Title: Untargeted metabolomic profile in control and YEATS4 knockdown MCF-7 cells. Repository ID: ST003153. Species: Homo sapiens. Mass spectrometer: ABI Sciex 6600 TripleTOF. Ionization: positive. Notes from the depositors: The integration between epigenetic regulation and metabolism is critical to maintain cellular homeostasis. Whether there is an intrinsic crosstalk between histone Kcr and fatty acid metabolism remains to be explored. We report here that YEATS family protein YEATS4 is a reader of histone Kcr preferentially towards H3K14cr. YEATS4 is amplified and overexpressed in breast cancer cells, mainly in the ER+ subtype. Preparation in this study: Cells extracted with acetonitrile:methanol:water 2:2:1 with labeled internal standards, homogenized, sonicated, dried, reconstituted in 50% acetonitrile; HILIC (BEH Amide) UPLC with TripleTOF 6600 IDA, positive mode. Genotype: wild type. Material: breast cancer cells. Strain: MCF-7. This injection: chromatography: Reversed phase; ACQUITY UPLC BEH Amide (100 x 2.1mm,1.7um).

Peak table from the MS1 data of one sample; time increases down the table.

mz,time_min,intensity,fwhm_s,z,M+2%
176.097,1.73,1.4e3,4,-,-
737.526,1.74,6.5e3,12,-,-
743.571,1.74,4.6e3,15,-,-
339.301,1.74,4.0e3,11,-,-
829.604,1.74,2.0e3,9,-,-
291.283,1.74,1.8e3,14,1,-
758.259,1.74,1.6e3,9,-,-
595.494,1.75,1.3e3,12,-,-
831.621,1.75,1.3e3,9,-,-
796.557,1.76,3.2e3,7,-,-
742.566,1.77,1.0e4,15,-,-
267.155,1.77,5.6e3,18,-,-
757.274,1.77,1.5e3,10,-,-
84.083,1.77,1.3e3,4,-,-
326.391,1.79,1.3e3,4,-,-
728.325,1.80,5.4e3,8,1,70
837.645,1.80,1.9e3,5,-,-
253.118,1.80,1.8e3,9,-,-
801.565,1.80,1.5e3,6,-,-
329.015,1.80,1.4e3,8,-,-
476.323,1.82,3.4e3,13,1,-
576.536,1.82,1.6e3,8,-,-
662.499,1.82,1.4e3,9,-,-
848.622,1.83,1.4e3,4,-,-
564.385,1.84,1.8e3,12,-,-
142.126,1.84,1.5e3,3,-,-
663.483,1.84,1.3e3,13,-,-
712.518,1.85,3.6e3,16,-,-
184.079,1.85,3.5e3,18,-,-
291.287,1.85,1.5e3,6,-,-
810.622,1.86,4.6e3,4,-,-
715.539,1.86,4.6e3,13,-,-
368.440,1.86,2.1e3,5,-,-
723.592,1.86,1.6e3,10,-,-
169.138,1.87,2.5e3,25,-,-
725.523,1.87,2.1e3,9,-,-
132.050,1.87,1.7e3,5,-,-
253.120,1.87,1.6e3,7,-,-
393.300,1.87,1.6e3,5,-,-
332.343,1.88,3.2e3,4,-,-
